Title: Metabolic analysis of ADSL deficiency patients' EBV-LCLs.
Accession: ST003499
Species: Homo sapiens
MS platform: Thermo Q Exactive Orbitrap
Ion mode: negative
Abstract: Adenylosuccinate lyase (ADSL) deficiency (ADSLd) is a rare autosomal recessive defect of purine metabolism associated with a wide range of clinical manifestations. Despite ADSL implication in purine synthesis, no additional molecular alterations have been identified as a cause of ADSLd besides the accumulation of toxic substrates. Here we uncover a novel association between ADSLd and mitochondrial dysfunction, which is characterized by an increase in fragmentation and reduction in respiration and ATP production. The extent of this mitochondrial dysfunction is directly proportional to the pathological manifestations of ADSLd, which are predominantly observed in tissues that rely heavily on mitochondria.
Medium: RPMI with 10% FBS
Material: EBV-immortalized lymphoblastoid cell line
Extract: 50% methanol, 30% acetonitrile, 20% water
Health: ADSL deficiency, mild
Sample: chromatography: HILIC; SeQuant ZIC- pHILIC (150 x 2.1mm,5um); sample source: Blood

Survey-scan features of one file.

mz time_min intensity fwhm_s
282.888 18.38 7.1e5 15
398.792 18.38 3.5e5 14
238.898 18.38 3.3e5 14
100.965 18.38 3.2e5 17
442.783 18.38 2.5e5 11
123.981 18.38 2.1e5 13
74.968 18.38 2.0e5 17
360.837 18.38 1.6e5 10
161.957 18.38 1.4e5 18
222.903 18.38 1.2e5 13
542.738 18.38 8.0e4 8
160.942 18.38 7.8e4 10
604.739 18.38 6.2e4 8
163.937 18.38 6.1e4 13
179.930 18.38 5.2e4 8
114.980 18.38 5.2e4 5
358.800 18.40 7.2e5 11
254.872 18.40 2.9e5 10
254.863 18.40 2.7e5 13
338.816 18.40 2.7e5 9
382.844 18.40 2.6e5 11
172.926 18.40 2.4e5 11
480.738 18.40 2.4e5 13
177.931 18.40 2.3e5 11
144.954 18.40 1.9e5 17
262.903 18.40 1.6e5 13
183.965 18.40 1.6e5 15
125.900 18.40 1.5e5 13
422.798 18.40 1.5e5 9
374.774 18.40 1.5e5 9
458.757 18.40 1.5e5 9
182.910 18.40 1.3e5 14
196.926 18.40 1.2e5 13
256.864 18.40 1.2e5 14
482.736 18.40 1.1e5 9
580.694 18.40 8.6e4 9
219.186 18.40 8.1e4 25
304.849 18.40 6.7e4 10
200.921 18.40 6.7e4 6
460.754 18.40 6.1e4 10
